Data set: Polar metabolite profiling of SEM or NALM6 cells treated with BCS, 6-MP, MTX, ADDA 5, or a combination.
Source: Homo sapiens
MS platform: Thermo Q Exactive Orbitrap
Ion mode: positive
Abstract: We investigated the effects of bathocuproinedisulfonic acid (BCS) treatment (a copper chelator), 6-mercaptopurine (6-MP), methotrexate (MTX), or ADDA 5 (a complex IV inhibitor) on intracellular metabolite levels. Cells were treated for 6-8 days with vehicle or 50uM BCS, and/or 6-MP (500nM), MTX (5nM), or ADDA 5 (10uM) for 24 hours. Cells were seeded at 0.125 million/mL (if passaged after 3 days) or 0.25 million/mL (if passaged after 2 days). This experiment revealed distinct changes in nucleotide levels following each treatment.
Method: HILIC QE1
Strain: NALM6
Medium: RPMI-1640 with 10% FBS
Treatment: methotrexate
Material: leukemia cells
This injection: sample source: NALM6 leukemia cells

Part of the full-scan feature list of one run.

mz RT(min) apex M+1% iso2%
165.051 10.36 3.0e5 - -
602.948 10.36 1.2e5 - -
124.124 10.39 1.8e5 - -
124.039 10.39 8.1e4 - -
137.065 10.41 1.7e5 - -
407.129 10.41 1.7e5 - -
252.071 10.41 1.5e5 - -
547.152 10.41 1.2e5 - -
567.969 10.41 9.3e4 - -
281.098 10.41 8.5e4 - -
99.055 10.41 7.1e4 - -
561.921 10.44 2.2e5 - -
272.076 10.44 1.8e5 - -
141.051 10.44 7.8e4 - -
385.108 10.44 7.8e4 - -
171.040 10.44 7.4e4 - -
164.143 10.44 7.3e4 - -
454.118 10.44 7.1e4 - -
104.107 10.47 8.9e5 - -
335.071 10.47 4.5e5 - -
207.061 10.47 3.0e5 - -
355.098 10.47 1.6e5 - -
403.145 10.47 1.5e5 - -
376.087 10.47 1.2e5 - -
394.108 10.47 1.1e5 - -
188.055 10.47 8.1e4 - -
393.113 10.47 8.0e4 - -
303.047 10.47 8.0e4 - -
97.991 10.47 8.0e4 - -
170.117 10.47 7.8e4 - -
521.124 10.47 7.3e4 - -
261.060 10.47 6.6e4 - -
135.055 10.47 6.6e4 - -
365.119 10.47 6.6e4 - -
194.044 10.47 6.3e4 - -
312.092 10.47 5.9e4 - -
164.128 10.47 5.6e4 - -
391.043 10.49 5.9e5 - -
251.087 10.49 3.4e5 - -
359.069 10.49 2.7e5 - -
